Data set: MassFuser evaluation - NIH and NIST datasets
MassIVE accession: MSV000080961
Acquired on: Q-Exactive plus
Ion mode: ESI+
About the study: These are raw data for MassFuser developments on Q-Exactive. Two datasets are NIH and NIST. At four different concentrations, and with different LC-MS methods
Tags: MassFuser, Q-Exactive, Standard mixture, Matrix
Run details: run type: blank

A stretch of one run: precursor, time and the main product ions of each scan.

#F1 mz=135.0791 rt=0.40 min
56.0374   184; 79.0546   480; 83.0242   187; 84.0321   1340
93.0448   9999; 94.0527   8422; 95.0555   174; 95.0608   270
107.0855   470; 135.0793   8241

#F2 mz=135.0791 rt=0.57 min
56.0375   215; 79.0546   463; 83.0241   223; 84.0320   746
93.0448   9999; 94.0527   7558; 95.0605   409; 107.0492   124
107.0854   425; 135.0793   6918

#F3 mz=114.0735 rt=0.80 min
55.9349   285; 72.9374   1482; 73.0471   3195; 75.0263   176
79.0211   134; 90.9477   672; 91.0574   9999; 92.0568   260
93.0366   354; 114.0735   194

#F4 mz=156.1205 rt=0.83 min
53.9396   688; 77.0420   875; 87.0625   490; 93.0368   681
105.0731   9999; 126.9555   1108; 133.1044   3047; 133.9500   504
144.9661   682; 151.9606   377

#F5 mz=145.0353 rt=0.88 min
56.9654   288; 62.9295   373; 84.9599   7392; 97.0078   605
100.1123   200; 102.9703   1437; 118.9676   258; 120.9809   536
121.9663   2280; 122.0193   9999

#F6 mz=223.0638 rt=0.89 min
132.9591   1231; 137.9642   2026; 149.0237   2108; 155.9750   9999
156.9830   3305; 174.9928   1410; 177.9566   5659; 199.9960   2170
200.9726   7695; 223.0623   2025

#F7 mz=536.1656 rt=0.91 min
73.0470   555; 91.0575   1775; 149.0455   800; 167.0556   4589
239.0967   668; 281.0519   1001; 299.0614   9999; 300.0629   810
359.0302   1025; 415.0367   1990

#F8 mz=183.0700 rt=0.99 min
56.9427   287; 72.9374   1191; 90.9477   615; 105.0336   264
113.9638   9999; 123.0441   289; 131.9743   4116; 141.9586   2220
155.9751   297; 159.9693   2199

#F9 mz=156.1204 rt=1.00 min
53.9396   778; 77.0420   810; 87.0625   409; 93.0367   701
105.0731   9999; 126.9556   1163; 132.9783   358; 133.1044   3037
133.9501   638; 144.9661   784

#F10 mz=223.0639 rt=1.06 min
137.9643   1789; 149.0236   3110; 155.9747   9999; 156.9826   3982
159.9460   969; 174.9931   1864; 177.9565   6469; 200.9718   6991
205.0862   1057; 223.0617   3547

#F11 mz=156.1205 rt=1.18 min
53.9396   570; 77.0420   879; 93.0367   599; 105.0731   9999
111.9845   545; 126.9555   847; 132.9584   1283; 133.1044   3029
144.9662   550; 150.9692   1373

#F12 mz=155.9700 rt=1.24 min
70.9582   665; 77.0419   954; 93.0366   732; 105.0731   9999
111.9844   920; 126.9558   627; 130.9819   586; 132.9584   2076
133.1044   3027; 150.9691   2178

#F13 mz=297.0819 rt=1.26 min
217.9308   2219; 254.2392   3840; 281.0509   4924; 283.0297   9999

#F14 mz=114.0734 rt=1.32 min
55.9349   248; 69.0703   154; 72.9374   231; 73.0471   2951
75.0263   170; 91.0574   9999; 92.0569   270; 92.0612   133
93.0367   390; 114.0738   195

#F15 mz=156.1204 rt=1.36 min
53.9396   576; 70.9582   690; 77.0421   864; 93.0368   578
105.0731   9999; 111.9845   1085; 126.9555   740; 132.9584   2425
133.1044   2583; 150.9691   3261

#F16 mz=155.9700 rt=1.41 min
70.9582   812; 77.0420   967; 93.0367   560; 99.0034   537
105.0731   9999; 111.9846   1273; 130.9822   657; 132.9584   2259
133.1044   2905; 150.9691   2881

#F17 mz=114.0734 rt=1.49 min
55.9349   212; 69.0702   172; 72.9374   199; 73.0471   3091
75.0264   171; 79.0212   153; 91.0574   9999; 92.0569   276
93.0367   325; 114.0737   206

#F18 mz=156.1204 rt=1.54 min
70.9581   846; 77.0420   1129; 87.0625   505; 93.0366   694
105.0731   9999; 111.9845   901; 126.9557   615; 132.9585   2091
133.1044   2888; 150.9690   2549

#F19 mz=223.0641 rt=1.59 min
58.0656   7119; 84.9598   1664; 119.0491   8133; 135.0443   1727
149.0235   8687; 163.0379   1549; 172.9523   2484; 178.1221   5925
200.9722   1621; 223.0625   9999

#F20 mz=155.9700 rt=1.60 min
70.9582   722; 77.0420   1114; 79.0214   820; 93.0368   651
99.0033   550; 105.0732   9999; 111.9845   815; 132.9584   2173
133.1044   3156; 150.9690   2494

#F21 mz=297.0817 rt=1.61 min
52.0798   1971; 70.9225   1937; 100.9486   2037; 281.0495   3034
283.0302   9999

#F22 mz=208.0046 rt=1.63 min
56.9815   150; 84.9602   240; 143.9623   292; 152.0994   194
161.9729   6943; 176.2214   193; 184.9700   2171; 184.9893   9999
185.9910   213; 203.9384   470

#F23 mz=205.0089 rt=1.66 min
116.9662   713; 128.9506   312; 139.9822   307; 140.9665   845
158.9770   7045; 159.9772   298; 163.9403   861; 180.9971   393
181.9509   613; 181.9929   9999

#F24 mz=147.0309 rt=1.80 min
64.9280   770; 84.9602   1074; 88.9526   1221; 97.0076   1142
105.9544   312; 122.0191   1346; 123.9646   3894; 124.0151   9999
141.0150   838; 142.0260   935

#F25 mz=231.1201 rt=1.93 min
72.0811   305; 147.0657   275; 192.9112   351; 192.9613   1389
208.9561   1938; 213.1101   6132; 231.1209   9999

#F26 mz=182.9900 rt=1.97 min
72.9375   1324; 113.9638   9999; 123.0805   681; 125.0597   652
131.9743   4013; 141.9589   2252; 158.9768   1026; 159.9690   2281
165.0915   690; 176.9807   628

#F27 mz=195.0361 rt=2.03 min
58.0656   453; 89.0599   229; 116.9681   9999; 134.9784   257
135.0441   1345; 136.0475   278; 152.9895   229; 170.9735   195
172.9526   314; 195.0363   1842

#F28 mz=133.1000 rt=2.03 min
77.0420   2119; 81.0005   445; 87.0627   478; 89.0019   1326
93.0367   1390; 98.0073   547; 99.0031   550; 100.0109   350
105.0731   9999; 122.0194   901

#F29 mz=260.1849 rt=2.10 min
58.0657   4966; 136.9311   1419; 154.9418   2410; 172.9529   9999
172.9922   4995; 190.9633   3926; 194.9433   1456; 195.9684   4535
200.9871   4611; 237.9084   6666

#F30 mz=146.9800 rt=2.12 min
64.9277   1246; 84.9596   856; 88.9527   476; 97.0078   455
105.9539   982; 122.0193   729; 123.9645   9999; 124.0150   5458
142.0262   715; 146.9806   386

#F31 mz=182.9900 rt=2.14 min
72.9374   1232; 90.9478   567; 95.0853   691; 113.9638   9999
123.0443   452; 123.0805   2385; 131.9743   4035; 141.9588   1889
158.9767   474; 159.9691   2340

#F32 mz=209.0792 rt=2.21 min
84.9599   9999; 102.9704   1645; 125.9860   1614; 135.0804   2719
143.9967   2834; 149.0599   1703; 150.0661   1651; 186.9654   1220
203.9388   2101; 209.0784   1520

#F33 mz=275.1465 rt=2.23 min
58.9610   2162; 76.9715   965; 99.9871   7572; 117.9975   3552
188.9683   2347; 206.9791   2293; 210.9518   1803; 211.9841   5576
229.9953   2888; 275.1458   9999

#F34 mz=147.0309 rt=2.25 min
64.9276   1481; 84.9600   830; 88.9528   755; 97.0075   919
105.9537   992; 122.0194   875; 123.0227   459; 123.9645   9999
124.0150   7280; 142.0255   855

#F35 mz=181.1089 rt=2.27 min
72.9374   1205; 90.9478   737; 95.0856   947; 101.9498   543
113.9638   9999; 123.0806   2773; 131.9743   4304; 141.9587   2046
155.9747   647; 159.9693   2158

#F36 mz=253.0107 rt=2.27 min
58.9612   3523; 59.0608   4307; 99.9870   9999; 117.9974   6616
136.0083   6281; 188.9693   2201; 195.0995   1915; 206.9796   2331
211.9837   4818; 229.9955   3495

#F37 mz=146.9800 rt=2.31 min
64.9277   1474; 84.9600   931; 88.9527   760; 97.0077   604
105.9542   928; 122.0191   878; 123.9645   9999; 124.0151   7538
142.0258   973; 146.9808   290

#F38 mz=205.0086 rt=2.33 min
84.9599   500; 116.9663   458; 128.9507   494; 138.9926   531
139.9820   2649; 140.9662   666; 158.9768   7778; 163.9409   705
180.9969   570; 181.9926   9999

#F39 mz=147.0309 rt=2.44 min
64.9277   1462; 84.9599   1182; 88.9526   566; 97.0078   407
105.9538   918; 122.0194   628; 123.0232   371; 123.9645   9999
124.0150   5590; 142.0258   668

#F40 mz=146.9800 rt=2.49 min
64.9277   1295; 84.9600   879; 88.9528   420; 97.0077   613
105.9539   685; 122.0193   860; 123.0231   228; 123.9645   9999
124.0150   5659; 142.0258   540

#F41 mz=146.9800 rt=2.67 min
64.9277   1391; 84.9598   854; 88.9530   536; 97.0078   282
105.9539   1122; 122.0195   837; 123.0230   268; 123.9645   9999
124.0150   5224; 142.0255   922

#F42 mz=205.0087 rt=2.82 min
84.9602   738; 116.9667   482; 128.9518   494; 139.9825   3486
140.9665   587; 140.9829   513; 141.9786   586; 158.9767   6952
163.9414   780; 181.9927   9999

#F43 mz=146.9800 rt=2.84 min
64.9276   1300; 84.9602   623; 88.9530   549; 105.9538   983
122.0194   857; 123.0232   446; 123.9645   9999; 124.0150   5497
142.0260   619; 146.9811   440

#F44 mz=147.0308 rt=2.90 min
56.9654   527; 64.9276   1282; 84.9597   810; 88.9528   886
97.0077   489; 105.9540   683; 122.0193   1036; 123.9645   9999
124.0150   5610; 142.0256   651

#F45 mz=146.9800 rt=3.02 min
64.9277   1467; 84.9599   776; 88.9528   510; 97.0078   490
105.9538   843; 122.0193   764; 123.0231   220; 123.9646   9999
124.0151   4167; 142.0259   571

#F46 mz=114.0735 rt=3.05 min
71.0294   1339; 72.9374   940; 73.0471   3349; 75.0264   372
77.0420   1776; 81.0005   570; 90.9478   408; 91.0574   9999
93.0367   1199; 105.0732   698

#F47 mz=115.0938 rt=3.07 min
62.9901   1639; 71.0294   1825; 73.0471   2522; 75.0263   1125
77.0420   9999; 81.0005   2486; 91.0574   9023; 93.0367   5976
96.9952   1396; 105.0732   4074

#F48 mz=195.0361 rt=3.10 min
58.0656   774; 89.0598   380; 116.9681   9999; 134.9788   262
135.0441   2369; 136.0473   420; 136.0869   192; 152.9895   221
172.9524   491; 195.0362   1838

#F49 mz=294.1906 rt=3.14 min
64.9777   676; 90.9768   9999; 115.0760   1015; 136.0088   1224
158.9642   2600; 229.9957   784; 265.1381   710

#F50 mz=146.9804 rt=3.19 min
64.9276   1128; 84.9597   501; 88.9527   361; 97.0077   337
105.9539   752; 122.0193   432; 123.0228   299; 123.9645   9999
124.0150   3364; 142.0261   305

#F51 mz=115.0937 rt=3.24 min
56.9653   821; 62.9901   1676; 71.0294   2683; 75.0264   1145
77.0420   9999; 81.0004   2179; 91.0574   1233; 93.0367   5737
96.9953   1286; 105.0731   4130

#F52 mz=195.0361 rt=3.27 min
58.0656   707; 89.0597   375; 116.9680   9999; 134.9785   226
135.0441   2245; 136.0473   362; 136.0870   242; 152.9894   237
172.9523   390; 195.0363   1720

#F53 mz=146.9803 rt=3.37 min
64.9276   1148; 84.9599   487; 88.9528   361; 97.0078   415
105.9538   839; 122.0194   505; 123.9645   9999; 124.0151   3396
142.0261   534; 146.9805   381

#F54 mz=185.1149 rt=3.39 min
84.9599   9999; 102.9703   1875; 114.9566   1278; 116.9719   1752
117.9797   3037; 132.9569   1570; 143.9969   1815; 162.0073   2245
162.9674   1647; 185.1150   5551

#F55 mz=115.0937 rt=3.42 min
59.0317   812; 62.9901   1692; 71.0294   2734; 72.0282   866
75.0264   1081; 77.0420   9999; 81.0004   2265; 93.0367   5610
96.9953   1274; 105.0731   4206

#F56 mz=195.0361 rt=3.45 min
58.0656   701; 89.0599   440; 116.9680   9999; 134.9786   221
135.0441   2185; 136.0475   335; 152.9892   300; 172.9524   533
190.9629   190; 195.0363   1720

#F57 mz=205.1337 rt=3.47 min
116.9665   283; 118.0881   258; 138.9931   387; 139.9825   1205
140.9667   283; 141.9784   1288; 158.9769   3891; 181.9928   4357
188.0821   345; 205.1336   9999

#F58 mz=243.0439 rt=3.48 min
56.9652   413; 105.0336   418; 177.9567   355; 179.0017   1960
196.9328   411; 197.0123   9999; 198.0157   383; 215.0229   3698
219.9494   1117; 220.9932   581

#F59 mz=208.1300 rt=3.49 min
84.9599   9999; 102.9703   1830; 105.0336   457; 120.9809   562
125.9864   2130; 143.9969   3776; 149.0600   923; 150.0662   451
184.9695   739; 208.1321   1130

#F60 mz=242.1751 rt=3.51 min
56.9655   374; 168.0577   465; 177.9568   1424; 179.0024   1352
195.9681   577; 196.9328   601; 197.0123   9999; 215.0231   3344
219.9503   300; 220.0288   437

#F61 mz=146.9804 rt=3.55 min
64.9277   1649; 84.9600   831; 88.9529   402; 97.0079   214
105.9540   890; 122.0194   534; 123.9645   9999; 124.0151   3725
142.0259   525; 146.9808   198

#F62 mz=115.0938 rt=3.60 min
59.0316   835; 62.9901   1531; 71.0294   2527; 72.0281   914
75.0263   1110; 77.0420   9999; 81.0005   2250; 93.0367   5087
96.9953   1318; 105.0731   3994

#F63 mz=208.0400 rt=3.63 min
84.9598   9999; 89.0597   525; 102.9703   1410; 105.0336   472
125.9864   1883; 143.9969   3535; 149.0599   991; 149.0710   336
150.0668   394; 184.9696   900

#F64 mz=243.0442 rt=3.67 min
56.9654   274; 105.0340   235; 179.0015   1764; 197.0122   9999
211.7831   231; 215.0227   3508; 219.9496   204; 220.0298   472
220.9937   832; 236.7482   216

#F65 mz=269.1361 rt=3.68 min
58.9867   510; 87.9128   701; 162.9692   642; 221.7675   647
222.9887   699; 245.0697   1175; 263.0791   963; 269.1360   9999

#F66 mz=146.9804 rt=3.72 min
64.9278   1322; 84.9598   893; 88.9533   403; 97.0083   355
105.9538   872; 121.9667   211; 122.0195   743; 123.9645   9999
124.0150   3610; 142.0257   493

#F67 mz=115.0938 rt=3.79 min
59.0316   705; 62.9901   1570; 71.0294   2119; 72.0282   872
75.0264   1102; 77.0420   9999; 81.0005   2267; 93.0367   5663
96.9953   1332; 105.0731   3918

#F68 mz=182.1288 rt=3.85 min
72.9374   1163; 90.9476   707; 98.9842   3664; 113.9638   9999
125.0712   394; 127.0156   1576; 131.9744   3874; 141.9587   2024
155.0472   558; 159.9693   2247

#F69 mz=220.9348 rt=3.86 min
56.9653   376; 90.9767   9999; 119.0491   493; 161.0963   307
162.1030   552; 174.9479   344; 174.9854   1089; 175.0281   1289
180.9274   277; 193.0389   289

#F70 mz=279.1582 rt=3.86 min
80.9483   1637; 82.0266   1110; 84.9601   848; 90.9773   690
149.0233   9999; 160.0186   773; 164.9307   1460; 200.9192   978
257.8264   727; 279.1577   3064

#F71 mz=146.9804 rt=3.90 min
64.9276   1315; 84.9599   512; 88.9526   481; 97.0075   422
105.9541   881; 122.0194   753; 123.9646   9999; 124.0151   3901
142.0258   457; 146.9808   377

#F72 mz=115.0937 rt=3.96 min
59.0316   704; 62.9901   1809; 71.0294   2156; 72.0282   667
75.0264   1021; 77.0420   9999; 81.0004   2358; 93.0367   5351
96.9953   1348; 105.0731   3996

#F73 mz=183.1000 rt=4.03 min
59.0609   415; 72.9374   1251; 90.9476   665; 101.9496   496
113.9638   9999; 123.0805   391; 125.0712   402; 131.9743   3945
141.9587   1988; 159.9693   2580

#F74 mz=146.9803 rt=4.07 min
64.9276   1473; 84.9597   680; 88.9528   423; 97.0078   450
105.9538   905; 122.0194   603; 123.0230   400; 123.9645   9999
124.0150   3689; 142.0257   558

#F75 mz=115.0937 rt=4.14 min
59.0316   676; 62.9901   1483; 71.0294   2042; 75.0264   1070
77.0420   9999; 79.0213   637; 81.0005   2220; 93.0367   5478
96.9953   1297; 105.0731   4104

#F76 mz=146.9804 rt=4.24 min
64.9276   1357; 84.9597   673; 97.0080   386; 105.9539   703
122.0196   431; 123.0230   339; 123.9645   9999; 124.0150   3840
142.0260   353; 146.9808   429

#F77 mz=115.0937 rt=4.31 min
59.0316   699; 62.9901   1571; 71.0294   1948; 75.0263   1103
77.0419   9999; 79.0211   524; 81.0004   2215; 93.0367   5205
96.9952   1283; 105.0731   3916

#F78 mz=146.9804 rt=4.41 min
64.9277   1289; 84.9598   618; 88.9525   318; 105.9539   991
122.0196   560; 123.9645   9999; 124.0150   3239; 129.0695   267
142.0258   397; 146.9805   324

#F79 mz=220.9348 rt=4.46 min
90.9767   9999; 128.8836   235; 174.9479   277; 174.9853   1236
175.9761   251; 198.0011   569; 204.1134   521; 210.1966   264

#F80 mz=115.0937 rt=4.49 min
59.0316   718; 62.9901   1620; 71.0294   1791; 75.0263   948
77.0420   9999; 79.0212   682; 81.0004   2223; 93.0367   5165
96.9952   1378; 105.0731   3742

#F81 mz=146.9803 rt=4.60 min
56.9653   150; 64.9276   1339; 84.9598   514; 97.0075   276
105.9538   1029; 121.9664   167; 122.0190   535; 123.9645   9999
124.0151   3352; 142.0257   343

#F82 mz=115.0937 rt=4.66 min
59.0316   807; 62.9901   1704; 71.0294   1572; 75.0263   1180
77.0419   9999; 79.0211   565; 81.0004   2387; 93.0367   5322
96.9952   1385; 105.0731   4384

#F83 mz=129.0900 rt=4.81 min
59.0609   2182; 62.9901   1405; 77.0420   7807; 81.0004   1651
86.0065   1247; 88.9527   1378; 93.0367   4201; 96.9952   919
97.0076   892; 105.0731   9999

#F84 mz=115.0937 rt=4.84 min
59.0316   735; 62.9901   1659; 71.0294   1155; 75.0263   1019
77.0420   9999; 79.0212   634; 81.0004   2392; 93.0367   5405
96.9953   1427; 105.0731   4018

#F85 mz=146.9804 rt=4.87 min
64.9277   1405; 83.0130   168; 84.9599   583; 97.0076   162
105.9538   834; 122.0192   584; 123.9644   9999; 124.0150   2793
142.0258   470; 146.9803   452

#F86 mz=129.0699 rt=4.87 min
59.0608   1754; 62.9901   1169; 77.0419   7363; 81.0004   1599
86.0065   1380; 88.9527   1241; 93.0367   3825; 96.9952   1041
105.0731   9999; 129.0700   4062

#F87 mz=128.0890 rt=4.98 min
59.0316   608; 62.9901   1131; 75.0264   679; 77.0420   7514
79.0212   473; 81.0004   1520; 93.0368   3725; 96.9953   1019
105.0731   9999; 128.0893   811

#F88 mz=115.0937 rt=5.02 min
59.0317   771; 62.9901   1658; 71.0294   1349; 75.0264   1000
77.0420   9999; 79.0212   561; 81.0005   2344; 93.0367   5297
96.9952   1285; 105.0731   3879

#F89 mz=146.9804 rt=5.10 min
64.9276   1322; 83.0130   263; 84.9598   509; 105.9538   959
121.9661   337; 122.0197   386; 123.9645   9999; 124.0151   3051
142.0262   302; 146.9807   290

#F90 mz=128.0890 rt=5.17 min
59.0316   474; 62.9901   1183; 75.0263   621; 77.0420   7431
81.0005   1623; 87.0625   458; 93.0367   3672; 96.9953   861
105.0732   9999; 128.0893   874

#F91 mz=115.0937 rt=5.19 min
59.0316   746; 62.9901   1560; 71.0294   1352; 75.0264   983
77.0420   9999; 79.0212   659; 81.0005   2293; 93.0367   5385
96.9953   1398; 105.0732   3894

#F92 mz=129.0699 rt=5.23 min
59.0609   2578; 62.9902   1251; 77.0420   7265; 81.0005   1793
86.0066   1501; 88.9527   1395; 93.0367   3977; 96.9952   1029
105.0731   9999; 129.0700   3635

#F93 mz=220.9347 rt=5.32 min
56.0193   216; 57.0704   190; 67.9711   226; 90.9768   9999
161.0961   312; 162.1025   501; 174.9852   1324; 176.8510   262
198.0017   590

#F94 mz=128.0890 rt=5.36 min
59.0316   585; 62.9901   1322; 75.0263   799; 77.0420   7690
81.0005   1798; 87.0625   453; 93.0367   3925; 96.9953   1053
105.0731   9999; 128.0892   792

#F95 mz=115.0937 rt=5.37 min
59.0316   748; 62.9901   1693; 71.0294   1030; 75.0263   948
77.0420   9999; 79.0212   633; 81.0005   2357; 93.0367   5244
96.9953   1300; 105.0731   3911

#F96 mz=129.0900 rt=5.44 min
59.0609   2272; 62.9901   1196; 77.0420   7118; 81.0004   1333
86.0066   1170; 88.9527   1289; 93.0367   3894; 96.9952   1026
97.0078   695; 105.0731   9999

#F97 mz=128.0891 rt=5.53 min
59.0317   680; 62.9901   1234; 75.0264   680; 77.0420   7714
79.0213   383; 81.0005   1633; 93.0368   3650; 96.9953   998
105.0732   9999; 128.0894   784

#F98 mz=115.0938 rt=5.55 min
59.0317   788; 62.9901   1703; 71.0294   1221; 75.0264   990
77.0420   9999; 79.0212   604; 81.0005   2483; 93.0368   5395
96.9953   1402; 105.0732   3762

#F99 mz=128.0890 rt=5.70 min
59.0316   532; 62.9901   1214; 75.0263   731; 77.0420   7636
81.0005   1742; 87.0625   470; 93.0367   4023; 96.9953   1033
105.0731   9999; 128.0892   890

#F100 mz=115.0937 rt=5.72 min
59.0316   735; 62.9901   1734; 71.0294   1066; 75.0263   1010
77.0420   9999; 79.0212   624; 81.0004   2268; 93.0367   5053
96.9952   1422; 105.0731   3894

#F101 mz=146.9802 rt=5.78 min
64.9277   1373; 84.9598   572; 97.0078   300; 105.9538   893
122.0193   276; 122.9700   202; 123.9645   9999; 124.0150   3332
142.0257   399; 146.9804   325

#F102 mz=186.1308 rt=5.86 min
61.0108   2571; 75.0263   1775; 77.0056   863; 79.0212   4687
84.9598   1627; 93.0367   4873; 95.0159   2827; 107.0523   1128
145.1044   2610; 163.1150   9999

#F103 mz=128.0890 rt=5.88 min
59.0316   702; 62.9901   1122; 75.0264   735; 77.0420   8031
81.0005   1741; 87.0626   442; 93.0367   4018; 96.9953   1028
105.0731   9999; 128.0892   770

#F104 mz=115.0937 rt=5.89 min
59.0316   737; 62.9901   1531; 71.0294   984; 75.0263   1008
77.0420   9999; 79.0212   568; 81.0004   2344; 93.0367   5092
96.9952   1360; 105.0731   3867

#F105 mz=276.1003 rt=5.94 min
58.9610   2600; 99.9870   8910; 117.9977   5556; 168.9910   9999
175.0017   2878; 184.9859   6440; 188.9686   2275; 211.9842   6279
229.9953   4013; 253.0846   7358

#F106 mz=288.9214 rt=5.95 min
64.9779   2037; 90.9767   9999; 124.0873   800; 158.9642   4890
166.0976   1031; 175.0014   4279; 220.9346   2763; 243.1005   3005
248.1040   680; 266.1161   3017

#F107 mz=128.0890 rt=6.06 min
59.0316   594; 62.9901   1120; 75.0264   732; 77.0420   7821
79.0212   438; 81.0004   1780; 93.0367   3921; 96.9952   970
105.0731   9999; 128.0891   778

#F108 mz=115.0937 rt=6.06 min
59.0316   794; 62.9901   1588; 71.0294   881; 75.0263   970
77.0420   9999; 79.0212   540; 81.0004   2140; 93.0367   5146
96.9952   1265; 105.0731   3806

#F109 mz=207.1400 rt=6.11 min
84.9598   9999; 102.9704   1709; 120.9812   543; 125.9862   2110
143.9968   4165; 148.0871   572; 149.0597   496; 162.0073   410
165.1140   518; 184.9697   818

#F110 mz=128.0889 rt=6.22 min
59.0316   542; 62.9901   1161; 75.0263   713; 77.0420   7431
79.0212   440; 81.0004   1651; 93.0367   3884; 96.9952   980
105.0731   9999; 128.0891   727

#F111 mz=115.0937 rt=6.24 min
59.0316   743; 62.9901   1650; 71.0294   907; 75.0263   1047
77.0419   9999; 79.0212   573; 81.0004   2292; 93.0367   5170
96.9952   1416; 105.0731   3864

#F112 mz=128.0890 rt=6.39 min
59.0316   647; 62.9901   1282; 75.0263   680; 77.0420   7460
79.0212   428; 81.0004   1686; 93.0367   3901; 96.9952   903
105.0731   9999; 128.0891   862

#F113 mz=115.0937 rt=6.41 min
59.0316   679; 62.9901   1550; 71.0294   772; 75.0263   1026
77.0419   9999; 79.0212   565; 81.0004   2395; 93.0367   5244
96.9952   1324; 105.0731   4077

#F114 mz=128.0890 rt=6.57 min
59.0316   606; 62.9901   1232; 75.0263   720; 77.0420   7924
81.0004   1837; 87.0625   519; 93.0367   3835; 96.9952   989
105.0731   9999; 128.0892   841

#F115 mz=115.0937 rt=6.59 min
59.0316   785; 62.9901   1553; 71.0294   690; 75.0263   937
77.0420   9999; 79.0212   594; 81.0004   2196; 93.0367   4995
96.9952   1362; 105.0731   3772

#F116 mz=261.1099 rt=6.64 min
90.9767   2135; 172.9532   402; 205.0498   316; 238.9404   388
261.1093   9999

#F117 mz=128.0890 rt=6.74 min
59.0316   637; 62.9901   1261; 75.0264   701; 77.0420   7411
79.0213   479; 81.0004   1677; 93.0367   3972; 96.9953   970
105.0731   9999; 128.0891   817

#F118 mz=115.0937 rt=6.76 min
59.0316   812; 62.9901   1633; 71.0294   769; 75.0263   1022
77.0420   9999; 79.0212   630; 81.0004   2230; 93.0367   4897
96.9952   1332; 105.0731   3845
